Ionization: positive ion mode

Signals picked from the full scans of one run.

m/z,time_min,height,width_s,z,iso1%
149.951,3.90,5.1e0,4,-,-
143.041,3.90,5.1e0,5,-,-
338.064,3.91,1.2e1,2,-,-
529.128,3.91,6.1e0,4,-,-
145.932,3.92,1.1e1,4,-,-
669.047,3.92,7.1e0,3,-,-
644.156,3.92,4.3e1,3,-,-
664.563,3.92,1.9e1,3,-,-
112.013,3.92,1.0e1,3,-,-
114.970,3.93,1.2e1,3,-,-
159.956,3.93,9.7e0,5,-,-
128.956,3.94,3.7e1,5,-,-
111.982,3.95,1.3e1,3,-,-
1001.121,3.95,8.9e0,2,-,-
117.932,3.95,5.4e0,3,-,-
110.017,3.97,1.4e1,7,-,-
727.214,3.97,3.7e1,4,-,-
169.978,3.97,1.2e1,12,-,-
110.020,3.98,1.1e1,7,-,-
434.001,3.99,1.6e1,5,-,-
115.963,3.99,1.1e1,9,-,-
432.006,4.00,3.2e1,4,-,-
112.974,4.00,8.1e0,5,-,-
100.509,4.01,1.1e1,12,-,-
114.970,4.01,1.0e1,6,-,-
155.075,4.01,5.1e0,4,-,-
236.941,4.02,7.1e0,7,-,-
653.307,4.03,2.6e1,4,-,-
112.016,4.04,1.0e1,8,-,-
159.966,4.04,1.0e1,6,-,-
117.932,4.04,8.2e0,4,-,-
618.068,4.05,4.1e1,2,-,-
141.960,4.06,3.3e1,9,-,-
957.136,4.07,3.5e1,3,-,-
111.987,4.07,1.1e1,6,-,-
641.275,4.07,5.1e0,5,-,-
958.108,4.08,9.1e0,3,-,-
112.953,4.08,8.1e0,5,-,-
305.167,4.08,3.0e0,2,-,-
436.020,4.08,4.2e1,2,-,-
293.072,4.08,2.9e1,3,-,-
1179.153,4.09,3.0e0,5,-,-
112.014,4.10,1.4e1,4,-,-
130.010,4.12,1.0e1,5,-,-
171.990,4.12,9.1e0,5,-,-
159.100,4.13,2.1e1,3,-,-
665.066,4.14,2.7e1,6,-,-
158.009,4.14,1.5e1,4,-,-
774.205,4.14,1.2e1,3,-,-
603.105,4.15,2.4e1,3,-,-
1067.161,4.15,7.1e0,4,-,-
155.969,4.15,5.1e0,4,-,-
584.112,4.16,1.9e1,2,-,-
593.621,4.16,1.5e1,3,-,-
330.549,4.17,3.5e1,5,-,-
618.561,4.17,1.8e1,4,-,-
457.118,4.17,5.1e0,6,-,-
664.062,4.18,4.1e1,4,-,-
370.169,4.19,9.1e0,3,-,-
141.962,4.20,3.5e1,19,-,-
131.970,4.21,5.1e0,5,-,-
111.018,4.22,3.9e1,20,-,-
100.506,4.22,8.6e0,10,-,-
142.957,4.22,3.3e0,4,-,-
115.967,4.23,1.3e1,10,-,-
130.007,4.23,7.1e0,9,-,-
112.964,4.23,6.7e0,4,-,-
610.258,4.24,3.9e1,3,-,-
117.932,4.24,6.1e0,4,-,-
100.006,4.24,4.1e0,3,-,-
184.992,4.24,4.1e0,7,-,-
325.044,4.27,2.1e1,5,-,-
918.361,4.27,5.1e0,5,-,-
651.085,4.28,4.0e1,3,-,-
139.022,4.28,7.1e0,3,-,-
643.163,4.28,3.0e0,3,-,-
694.095,4.29,1.4e1,4,-,-
325.540,4.30,9.1e0,3,-,-
251.184,4.30,6.6e0,4,-,-
159.964,4.30,1.7e1,8,-,-
337.050,4.30,1.0e1,5,-,-
611.155,4.32,2.4e1,6,-,-
114.968,4.33,1.3e1,3,-,-
156.970,4.33,1.0e1,5,-,-
110.019,4.36,1.4e1,8,-,-
105.034,4.38,3.3e1,3,-,-
406.056,4.38,3.3e1,3,-,-
147.047,4.38,2.4e1,2,-,-
112.018,4.38,1.6e1,10,-,-
373.116,4.38,1.4e1,2,-,-
114.972,4.40,1.0e1,3,-,-
143.106,4.41,1.0e1,4,-,-
1412.382,4.41,3.7e1,3,-,-
340.049,4.41,2.9e1,2,-,-
320.078,4.41,2.6e1,3,-,-
623.113,4.41,1.3e1,4,-,-
177.056,4.41,1.2e1,4,-,-
725.147,4.41,1.0e1,4,-,-
100.509,4.44,1.2e1,10,-,-
158.004,4.45,2.1e1,8,-,-
